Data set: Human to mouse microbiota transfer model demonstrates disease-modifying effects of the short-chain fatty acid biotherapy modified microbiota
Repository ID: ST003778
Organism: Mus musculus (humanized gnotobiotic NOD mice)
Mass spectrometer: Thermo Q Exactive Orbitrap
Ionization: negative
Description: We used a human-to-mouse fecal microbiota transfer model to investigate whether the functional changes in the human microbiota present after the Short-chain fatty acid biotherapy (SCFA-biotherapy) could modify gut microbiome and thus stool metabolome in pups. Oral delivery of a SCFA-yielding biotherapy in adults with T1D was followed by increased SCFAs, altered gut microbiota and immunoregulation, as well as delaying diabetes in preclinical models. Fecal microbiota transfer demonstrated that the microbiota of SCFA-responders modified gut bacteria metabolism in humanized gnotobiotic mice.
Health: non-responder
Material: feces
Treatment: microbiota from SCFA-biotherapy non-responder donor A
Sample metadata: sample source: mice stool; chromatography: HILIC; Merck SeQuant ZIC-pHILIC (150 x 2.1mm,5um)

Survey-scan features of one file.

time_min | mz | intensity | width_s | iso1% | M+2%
10.56 | 490.156 | 3.9e5 | 11 | - | -
10.56 | 296.077 | 3.8e5 | 6 | - | -
10.56 | 294.098 | 3.8e5 | 14 | - | -
10.56 | 236.086 | 3.4e5 | 13 | - | -
10.58 | 87.009 | 1.0e6 | 15 | - | -
10.58 | 405.151 | 9.4e5 | 14 | - | -
10.58 | 229.108 | 8.2e5 | 34 | - | -
10.58 | 513.315 | 7.7e5 | 18 | - | -
10.58 | 134.054 | 4.4e5 | 24 | - | -
10.59 | 224.054 | 1.1e6 | 20 | - | -
10.59 | 345.080 | 1.1e6 | 16 | - | -
10.59 | 376.160 | 8.0e5 | 22 | - | -
10.59 | 343.235 | 7.0e5 | 14 | - | -
10.59 | 249.088 | 5.0e5 | 18 | - | -
10.59 | 298.092 | 4.3e5 | 10 | - | -
10.59 | 207.992 | 4.2e5 | 11 | - | -
10.59 | 225.038 | 3.9e5 | 7 | - | -
10.59 | 184.033 | 3.5e5 | 8 | - | -
10.61 | 127.040 | 1.3e6 | 33 | - | -
10.61 | 370.060 | 1.2e6 | 17 | - | -
10.61 | 314.088 | 5.6e5 | 26 | - | -
10.61 | 202.053 | 4.9e5 | 10 | - | -
10.61 | 480.132 | 4.8e5 | 11 | - | -
10.61 | 202.098 | 4.8e5 | 5 | - | -
10.61 | 300.107 | 4.2e5 | 5 | - | -
10.61 | 257.103 | 4.1e5 | 14 | - | -
10.61 | 227.103 | 4.1e5 | 14 | - | -
10.61 | 576.202 | 4.0e5 | 11 | - | -
10.61 | 227.067 | 3.7e5 | 7 | - | -
10.62 | 229.083 | 7.6e5 | 21 | - | -
10.62 | 191.020 | 6.3e5 | 14 | - | -
10.62 | 193.072 | 6.0e5 | 21 | - | -
10.62 | 227.040 | 6.0e5 | 12 | - | -
10.62 | 301.105 | 4.7e5 | 12 | - | -
10.62 | 125.900 | 4.3e5 | 22 | - | -
10.62 | 284.126 | 4.1e5 | 8 | - | -
10.62 | 1106.023 | 3.8e5 | 9 | - | -
10.64 | 121.041 | 8.8e5 | 15 | - | -
10.64 | 333.028 | 6.7e5 | 21 | - | -
10.64 | 243.087 | 4.5e5 | 6 | - | -
